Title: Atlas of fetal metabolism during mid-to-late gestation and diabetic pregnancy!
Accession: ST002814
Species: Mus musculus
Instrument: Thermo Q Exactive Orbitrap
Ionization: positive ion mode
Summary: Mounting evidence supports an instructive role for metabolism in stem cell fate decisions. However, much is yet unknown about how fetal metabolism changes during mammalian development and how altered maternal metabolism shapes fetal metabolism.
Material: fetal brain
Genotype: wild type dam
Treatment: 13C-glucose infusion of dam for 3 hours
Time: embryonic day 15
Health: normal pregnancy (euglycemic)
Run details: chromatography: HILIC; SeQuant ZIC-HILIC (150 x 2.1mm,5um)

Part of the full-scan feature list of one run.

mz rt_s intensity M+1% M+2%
279.0470 418 1.7e5 - -
212.0629 418 1.6e5 - -
212.1052 418 1.3e5 - -
222.1435 418 8.6e4 - -
308.0903 418 8.1e4 - -
189.0866 418 8.0e4 - -
148.0602 418 7.8e4 - -
474.1604 418 7.4e4 - -
269.0931 418 6.1e4 - -
267.0866 418 4.8e4 - -
203.1022 418 4.6e4 - -
212.0725 418 4.2e4 - -
89.1078 418 3.9e4 - -
760.5820 418 2.2e4 - -
120.0295 421 2.8e5 14 -
250.1496 421 2.2e5 - -
174.0871 421 1.7e5 - -
385.1530 421 1.2e5 - -
240.1072 421 3.0e4 - -
124.9989 424 2.2e5 - -
515.2119 424 1.9e5 - -
361.0866 424 1.6e5 - -
184.0730 424 1.6e5 - -
383.0855 424 1.2e5 - -
86.0605 424 6.8e4 - -
495.1079 427 2.6e5 - -
258.0547 427 1.8e5 - -
104.1073 427 1.5e5 - -
258.0601 430 2.5e5 - -
127.0204 433 2.2e5 - -
257.0796 433 2.1e5 - -
90.0781 433 9.4e4 - -
715.1252 437 2.6e5 - -
126.0024 437 2.1e5 - -
263.0333 437 1.9e5 - -
301.1264 437 1.7e5 - -
263.2608 437 1.4e5 - -
145.0442 440 2.8e5 - -
507.1195 440 2.4e5 - -
90.0459 440 1.9e5 - -
325.1533 440 1.3e5 - -
249.1553 440 1.2e5 - -
257.0908 443 2.0e5 - -
503.0600 443 1.9e5 - -
522.1191 446 2.7e5 - -
789.1278 446 2.7e5 - -
115.0501 446 1.1e5 - -
136.0613 449 2.6e5 - -
84.0444 449 2.5e5 - -
127.0190 449 1.9e5 - -
479.1389 449 1.7e5 - -
723.1107 449 1.5e5 - -
485.0701 449 1.1e5 - -
473.0836 452 1.9e5 - -
130.0110 452 1.4e5 - -
130.0336 452 1.4e5 - -
87.0556 452 8.5e4 - -
367.1490 452 6.9e4 - -
768.1200 455 1.2e5 - -
189.1228 455 1.2e5 - -
73.7900 455 8.8e4 - -
147.0876 458 2.2e5 - -
358.1631 458 2.1e5 - -
123.0555 458 1.9e5 - -
130.0661 458 1.7e5 - -
149.1170 458 1.6e5 - -
130.0899 458 1.5e5 - -
171.0763 458 1.4e5 - -
559.1566 458 1.2e5 - -
177.0389 458 1.0e5 - -
147.0591 461 2.6e5 - -
106.0497 461 2.3e5 - -
104.0817 461 2.2e5 - -
282.2786 461 1.6e5 - -
192.0498 461 1.3e5 - -
161.1280 461 8.7e4 - -
230.1394 461 6.8e4 - -
250.1392 464 1.5e5 - -
156.0976 464 1.1e5 - -
361.1818 464 8.9e4 - -
558.1182 464 6.5e4 - -
420.3177 464 5.2e4 - -
163.0611 464 5.2e4 - -
454.1589 464 5.0e4 - -
241.1541 464 4.7e4 - -
104.0569 467 1.9e5 - -
308.1479 467 1.3e5 - -
104.0864 467 1.2e5 - -
307.9482 467 1.2e5 - -
104.0656 467 1.2e5 - -
229.0849 467 1.1e5 - -
157.0737 467 1.1e5 - -
156.0250 467 9.2e4 - -
293.1335 467 8.8e4 - -
342.2014 467 7.2e4 - -
231.0642 467 6.8e4 - -
212.0138 467 6.3e4 - -
266.1227 467 6.2e4 - -
172.1159 467 4.7e4 - -
76.0214 467 4.7e4 - -
